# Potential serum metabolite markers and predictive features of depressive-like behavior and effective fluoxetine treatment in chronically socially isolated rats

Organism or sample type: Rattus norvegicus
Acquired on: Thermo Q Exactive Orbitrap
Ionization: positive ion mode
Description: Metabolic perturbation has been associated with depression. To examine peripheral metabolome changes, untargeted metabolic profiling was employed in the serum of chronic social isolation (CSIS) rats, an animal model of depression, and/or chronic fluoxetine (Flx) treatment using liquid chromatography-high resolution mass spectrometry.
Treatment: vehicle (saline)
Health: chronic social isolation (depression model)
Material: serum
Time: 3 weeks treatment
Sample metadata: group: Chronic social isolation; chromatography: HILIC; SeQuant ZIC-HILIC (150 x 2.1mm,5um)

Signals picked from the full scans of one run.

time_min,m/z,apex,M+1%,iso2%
28.16,74.0963,6.5e5,-,-
28.16,88.0391,6.0e5,-,-
28.16,786.5969,2.3e4,-,-
28.16,304.1746,1.8e4,-,-
28.33,118.0860,1.1e6,-,-
28.33,390.3356,1.8e5,-,-
28.33,343.3392,1.2e5,-,-
28.33,100.0788,3.9e4,-,-
28.33,340.3199,2.5e4,-,-
28.33,283.2623,2.3e4,-,-
28.33,91.0582,2.1e4,-,-
28.33,783.5699,2.0e4,-,-
28.33,240.1052,1.8e4,-,-
28.38,61.0398,1.5e6,-,-
28.38,64.0159,3.7e5,-,-
28.38,366.3357,2.8e5,31,-
28.38,356.3513,4.4e4,-,-
28.38,130.5331,2.4e4,-,-
28.44,84.0572,8.7e5,-,-
28.44,758.5663,5.3e4,51,25
28.44,124.0886,4.6e4,-,-
28.44,369.3537,3.4e4,-,-
28.44,810.5962,3.0e4,-,-
28.44,414.3352,2.3e4,-,-
28.44,79.9898,2.3e4,-,-
28.44,382.3303,2.2e4,-,-
28.44,83.0873,1.7e4,-,-
28.44,121.0718,1.7e4,-,-
28.44,105.0444,1.7e4,-,-
28.50,60.0446,1.2e6,4,-
28.55,64.0159,3.3e5,-,-
28.55,83.0516,1.2e5,-,-
28.61,133.0632,3.1e4,-,-
28.61,109.0222,2.0e4,-,-
28.67,84.0573,6.7e5,-,-
28.67,67.0417,2.1e5,-,-
28.67,83.0684,1.4e5,-,-
28.72,83.0805,7.4e4,-,-
28.72,100.0788,3.8e4,-,-
28.72,215.9793,2.9e4,-,-
28.72,270.1905,1.9e4,-,-
28.78,370.3670,2.2e5,-,-
28.78,172.9559,5.8e4,-,-
28.78,106.0524,4.8e4,-,-
28.78,125.0707,3.6e4,-,-
28.78,228.2681,2.4e4,-,-
28.78,216.1226,2.0e4,-,-
28.78,143.1176,1.7e4,-,-
28.83,61.0398,1.6e6,2,-
28.83,342.3358,5.1e5,-,-
28.83,84.0441,1.2e5,-,-
28.83,83.0526,1.1e5,-,-
28.83,368.3514,1.1e5,-,-
28.83,391.3389,5.4e4,-,-
28.83,131.5333,2.7e4,-,-
28.83,385.3488,1.8e4,-,-
28.89,101.0708,1.7e5,-,-
28.89,241.0011,1.7e4,-,-
28.95,61.0398,1.6e6,2,-
28.95,74.0963,4.7e5,-,-
28.95,79.0290,2.5e5,-,-
28.95,83.0484,5.8e4,-,-
28.95,127.0387,3.0e4,-,-
29.00,60.0446,1.4e6,-,-
29.00,84.0572,9.3e5,6,-
29.00,84.0806,8.0e5,-,-
29.00,86.0962,4.7e5,-,-
29.00,102.0660,3.2e5,-,-
29.00,83.0402,8.0e4,-,-
29.00,145.0492,8.0e4,-,-
29.00,83.0722,5.2e4,-,-
29.00,130.0609,3.4e4,-,-
29.00,146.1172,2.8e4,-,-
29.00,230.9145,2.7e4,-,-
29.00,130.0496,2.3e4,-,-
29.00,144.9849,1.7e4,-,-
29.06,118.1224,1.1e5,-,-
29.06,83.0806,8.5e4,-,-
29.06,213.9825,7.0e4,-,-
29.06,71.0127,3.5e4,-,-
29.06,782.5658,2.7e4,-,-
29.12,232.1116,1.8e4,-,-
29.12,232.9882,1.8e4,-,-
29.23,83.0579,9.5e5,-,-
29.23,225.9591,1.9e4,-,-
29.29,61.0398,1.5e6,-,-
29.29,84.0441,1.1e5,-,-
29.29,83.0683,1.1e5,-,-
29.29,232.9115,1.7e4,-,-
29.40,60.0446,1.2e6,-,-
29.40,62.0368,2.4e4,-,-
29.40,329.3233,1.7e4,-,-
29.46,83.0403,6.0e4,-,-
29.51,82.0480,2.4e5,-,-
29.51,94.0650,1.8e4,-,-
29.57,61.0399,1.1e6,-,-
29.57,83.0809,6.0e4,-,-
29.63,83.0562,1.9e5,-,-
29.63,83.0684,9.8e4,-,-
29.63,60.0558,3.2e4,-,-
29.69,60.0446,7.8e5,-,-
29.69,74.0963,3.7e5,-,-
29.69,371.3704,6.2e4,-,-
29.74,83.0518,1.0e5,-,-
29.74,83.0406,6.1e4,-,-
29.86,84.0573,4.4e5,-,-
29.98,61.0398,7.8e5,-,-
29.98,100.0790,1.9e4,-,-
30.15,118.0860,7.7e5,-,-
30.15,88.0391,5.9e5,-,-
30.15,130.0860,4.1e5,-,-
30.15,67.0417,1.4e5,-,-
30.21,81.0473,4.3e4,-,-
30.21,133.0631,2.0e4,-,-
30.45,67.0417,1.2e5,-,-
30.50,118.0860,7.0e5,-,-
30.50,133.0631,1.9e4,-,-
30.50,96.9216,1.8e4,-,-
30.56,108.0680,3.6e5,-,-
30.56,83.0684,7.1e4,-,-
30.62,104.1068,1.1e6,-,-
30.62,61.0398,7.8e5,-,-
30.62,60.0446,4.9e5,-,-
30.62,83.0577,4.9e5,-,-
30.62,84.0572,4.7e5,-,-
30.62,130.0860,4.3e5,-,-
30.62,74.0963,3.6e5,-,-
30.62,64.0159,2.4e5,-,-
30.62,67.0417,1.6e5,-,-
30.62,72.0807,1.3e5,10,-
30.62,82.0526,4.0e4,-,-
30.62,79.9897,2.7e4,-,-
30.62,100.0720,2.3e4,-,-
30.62,89.0790,1.7e4,-,-
30.74,83.0686,5.4e4,-,-
30.86,83.0493,3.0e4,-,-
30.86,133.0632,2.3e4,-,-
30.92,108.0680,3.4e5,-,-
30.92,124.0885,1.9e4,-,-
31.09,60.0446,3.9e5,-,-
31.15,83.0514,6.5e4,-,-
31.21,83.0806,4.2e4,-,-
31.27,60.0446,4.0e5,-,-
31.45,118.0860,7.2e5,-,-
31.45,130.0861,3.6e5,-,-
31.45,82.0481,2.2e5,-,-
31.45,124.0886,2.2e4,-,-
31.51,104.1068,1.2e6,-,-
31.51,74.0963,3.4e5,-,-
31.51,83.0684,7.4e4,-,-
31.51,106.0524,3.5e4,-,-
31.51,94.0650,1.9e4,-,-
31.57,60.0446,4.2e5,-,-
31.57,84.0572,3.8e5,-,-
31.75,74.0963,2.6e5,-,-
31.86,118.0861,6.4e5,-,-
31.86,60.0446,4.3e5,-,-
31.86,64.0159,2.5e5,-,-
31.92,84.0573,4.2e5,-,-
32.10,104.1068,8.3e5,-,-
32.10,83.0578,4.1e5,-,-
32.10,60.0446,4.0e5,-,-
32.46,60.0446,4.5e5,-,-
32.46,124.0884,1.8e4,-,-
32.52,118.0860,7.4e5,-,-
32.52,86.0962,4.5e5,-,-
32.52,74.0964,4.4e5,-,-
32.52,83.0513,6.1e4,-,-
32.64,180.0216,3.1e4,-,-
32.76,108.0680,3.2e5,-,-
32.76,83.0697,5.8e4,-,-
